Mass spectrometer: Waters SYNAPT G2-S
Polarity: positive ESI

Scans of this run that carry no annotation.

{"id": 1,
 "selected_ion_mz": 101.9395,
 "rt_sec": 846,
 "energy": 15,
 "peak_mz": [101.588, 100.904],
 "RelativeIntensity": [100, 75]}

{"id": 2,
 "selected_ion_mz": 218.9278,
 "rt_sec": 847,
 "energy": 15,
 "peak_mz": [130.095, 203.760, 216.261, 154.129, 123.144, 212.234, 107.011, 157.856, 138.144, 152.061, 154.098, 185.004, 117.937, 143.069, 217.102, 131.072, 153.099, 176.114],
 "RelativeIntensity": [100, 75, 72, 68, 60, 53, 53, 52, 40, 40, 40, 40, 33, 33, 33, 32, 30, 30]}

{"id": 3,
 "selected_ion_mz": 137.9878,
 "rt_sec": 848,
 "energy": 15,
 "peak_mz": [119.845, 121.968, 122.093, 130.024, 121.158, 111.036, 118.922],
 "RelativeIntensity": [100, 55, 40, 31, 28, 27, 21]}

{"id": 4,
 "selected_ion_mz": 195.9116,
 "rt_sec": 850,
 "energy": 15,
 "peak_mz": [103.955, 170.153, 120.953, 110.973],
 "RelativeIntensity": [100, 100, 48, 42]}

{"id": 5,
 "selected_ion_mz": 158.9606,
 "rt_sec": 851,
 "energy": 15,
 "peak_mz": [131.069],
 "RelativeIntensity": [100]}

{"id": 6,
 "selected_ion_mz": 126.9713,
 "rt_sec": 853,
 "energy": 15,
 "peak_mz": [124.080, 108.843],
 "RelativeIntensity": [100, 61]}

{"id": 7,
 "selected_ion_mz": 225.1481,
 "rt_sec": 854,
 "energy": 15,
 "peak_mz": [225.146, 134.945, 196.120, 100.957, 177.088, 154.061, 133.091, 183.947, 135.095, 181.824, 151.037, 147.074, 185.924, 117.957, 195.099, 121.101],
 "RelativeIntensity": [100, 77, 73, 59, 54, 43, 39, 39, 34, 34, 32, 29, 29, 27, 27, 25]}

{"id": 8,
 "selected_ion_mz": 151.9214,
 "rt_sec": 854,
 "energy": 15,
 "peak_mz": [121.030, 133.784],
 "RelativeIntensity": [100, 82]}

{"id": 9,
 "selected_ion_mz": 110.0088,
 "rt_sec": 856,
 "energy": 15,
 "peak_mz": [107.045, 101.222],
 "RelativeIntensity": [100, 47]}

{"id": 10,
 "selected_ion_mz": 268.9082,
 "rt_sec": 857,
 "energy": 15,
 "peak_mz": [236.107, 133.065, 153.909, 171.118, 148.050, 244.245, 183.949, 226.764, 134.914, 130.911, 176.993, 225.098, 255.179, 168.921, 244.722],
 "RelativeIntensity": [100, 84, 74, 74, 72, 70, 67, 67, 65, 63, 53, 51, 47, 35, 35]}

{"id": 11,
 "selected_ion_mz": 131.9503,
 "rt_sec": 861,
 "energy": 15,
 "peak_mz": [117.958],
 "RelativeIntensity": [100]}

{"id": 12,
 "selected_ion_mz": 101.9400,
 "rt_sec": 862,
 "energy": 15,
 "peak_mz": [101.559],
 "RelativeIntensity": [100]}
